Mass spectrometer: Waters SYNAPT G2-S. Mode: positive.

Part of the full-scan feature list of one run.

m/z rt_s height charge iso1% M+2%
643.528 858 2.8e3 - - -
941.683 858 2.5e3 1 57 -
659.501 858 2.4e3 - - -
925.708 858 2.3e3 - - -
815.584 858 1.9e3 - - -
605.549 858 1.8e3 - - -
913.661 858 1.3e3 - - -
683.501 858 1.2e3 1 45 -
607.564 858 1.2e3 - - -
759.556 858 1.2e3 - - -
182.191 858 1.1e3 - - -
984.705 858 9.3e2 - - -
731.530 858 9.1e2 - - -
759.527 858 8.6e2 - - -
857.589 858 7.8e2 - - -
952.727 858 7.6e2 - - -
743.557 858 7.2e2 - - -
961.709 858 6.3e2 - - -
550.492 858 6.2e2 - - -
491.374 858 6.1e2 - - -
617.512 860 1.2e4 1 42 14
813.565 860 3.0e3 - - -
591.496 860 2.0e3 - - -
733.523 860 1.4e3 - - -
969.720 860 1.3e3 1 82 -
923.690 860 1.3e3 - - -
661.512 860 1.2e3 - - -
614.626 860 1.1e3 - - -
549.490 860 1.1e3 - - -
799.582 860 1.0e3 - - -
757.595 860 9.3e2 - - -
827.576 860 9.0e2 - - -
979.667 860 7.7e2 - - -
672.627 862 9.7e3 1 49 -
943.701 862 4.7e3 1 58 -
945.713 862 3.5e3 - - -
955.665 862 2.1e3 - - -
917.685 864 4.2e3 1 54 -
929.739 864 2.9e3 - - -
939.670 864 1.9e3 - - -
959.703 864 1.3e3 - - -
953.506 867 2.0e4 - - -
1021.472 867 1.4e4 - - -
953.303 867 1.4e4 - - -
1021.617 867 1.4e4 - - -
1191.466 867 8.6e3 - - -
1100.275 867 8.0e3 - - -
953.707 867 7.7e3 - - -
1191.717 867 7.5e3 - - -
953.770 867 7.0e3 - - -
1191.796 867 5.4e3 - - -
1021.897 867 5.0e3 - - -
1191.300 867 4.4e3 3 186 -
1100.352 867 4.0e3 - - -
927.723 867 3.9e3 1 62 -
1192.051 867 3.5e3 - - -
901.709 867 3.5e3 - - -
1023.689 867 2.0e3 - - -
98.962 870 6.7e4 - - -
139.988 870 3.6e4 - - -
100.957 870 2.4e4 - - -
953.441 870 1.8e4 - - -
893.850 870 1.6e4 - - -
893.975 870 1.6e4 - - -
1021.544 870 1.5e4 - - -
1021.399 870 1.5e4 - - -
953.373 870 1.4e4 - - -
953.312 870 1.4e4 - - -
141.984 870 1.3e4 - - -
894.165 870 1.3e4 - - -
1099.968 870 1.2e4 - - -
1021.689 870 1.2e4 - - -
1021.328 870 1.1e4 - - -
953.642 870 1.1e4 - - -
1099.893 870 9.7e3 - - -
1100.123 870 9.2e3 - - -
1100.047 870 9.2e3 - - -
953.238 870 9.1e3 3 165 -
1021.257 870 8.7e3 2 87 -
1099.815 870 8.6e3 - - -
841.684 870 8.2e3 - - -
1191.385 870 7.6e3 2 74 -
1100.200 870 7.4e3 - - -
1191.548 870 7.1e3 - - -
1021.972 870 6.5e3 - - -
1099.733 870 6.0e3 - - -
1021.829 870 6.0e3 - - -
953.974 870 4.8e3 - - -
1021.186 870 4.5e3 - - -
892.724 870 3.8e3 - - -
1099.662 870 3.8e3 - - -
952.174 870 3.7e3 - - -
892.851 870 3.6e3 - - -
892.975 870 3.3e3 - - -
895.662 870 3.3e3 - - -
840.157 870 3.1e3 - - -
894.477 870 2.8e3 - - -
955.426 870 1.9e3 - - -
894.039 873 1.6e4 - - -
893.788 873 1.3e4 - - -
953.778 873 7.1e3 - - -
894.288 873 6.2e3 - - -
840.270 873 6.1e3 - - -
84.960 873 6.0e3 - - -
841.635 873 5.6e3 - - -
793.702 873 5.4e3 - - -
953.176 873 5.3e3 - - -
841.155 873 5.0e3 - - -
840.624 873 4.9e3 - - -
894.352 873 4.9e3 - - -
840.504 873 4.5e3 - - -
840.390 873 4.3e3 - - -
892.905 873 3.2e3 - - -
939.684 873 2.9e3 - - -
794.032 873 2.9e3 2 152 -
892.662 873 2.9e3 2 112 -
843.501 873 2.8e3 - - -
952.244 873 2.8e3 - - -
897.668 873 2.4e3 - - -
957.101 873 2.3e3 - - -
893.914 875 1.6e4 - - -
841.449 875 1.5e4 - - -
841.507 875 1.4e4 - - -
841.390 875 1.2e4 - - -
794.646 875 1.1e4 - - -
794.757 875 1.0e4 - - -
893.726 875 1.0e4 2 86 -
841.212 875 8.7e3 - - -
841.625 875 6.9e3 - - -
953.841 875 6.9e3 - - -
840.329 875 6.3e3 - - -
794.981 875 5.7e3 - - -
793.813 875 5.6e3 - - -
753.087 875 5.5e3 - - -
793.645 875 5.4e3 - - -
753.187 875 5.2e3 - - -
752.084 875 5.1e3 - - -
751.926 875 5.0e3 - - -
840.565 875 4.3e3 - - -
751.980 875 4.2e3 - - -
840.211 875 4.1e3 - - -
893.601 875 3.7e3 - - -
841.802 875 3.6e3 - - -
893.035 875 3.5e3 - - -
894.418 875 3.3e3 - - -
841.096 875 3.3e3 2 80 -
895.723 875 3.0e3 - - -
952.297 875 2.7e3 - - -
952.368 875 2.5e3 - - -
843.212 875 2.4e3 - - -
795.926 875 2.3e3 - - -
1022.047 875 2.2e3 - - -
1023.473 875 2.2e3 - - -
954.501 875 2.0e3 - - -
894.101 877 1.7e4 - - -
841.331 877 1.4e4 - - -
841.567 877 1.2e4 - - -
794.701 877 1.1e4 - - -
794.811 877 1.1e4 1 32 -
841.272 877 9.0e3 - - -
794.867 877 8.5e3 - - -
752.034 877 7.6e3 - - -
794.591 877 7.6e3 3 84 -
752.926 877 7.5e3 - - -
752.979 877 6.6e3 - - -
753.034 877 6.6e3 - - -
793.589 877 5.9e3 3 83 -
893.661 877 5.4e3 - - -
841.742 877 5.3e3 - - -
793.755 877 4.6e3 - - -
752.879 877 4.5e3 - - -
753.139 877 3.7e3 - - -
892.783 877 3.3e3 - - -
752.826 877 3.2e3 - - -
793.978 877 3.2e3 2 148 -
714.378 877 2.7e3 - - -
840.094 877 2.6e3 - - -
954.906 877 2.1e3 - - -
891.233 877 2.1e3 - - -
794.860 888 2.2e3 - - -
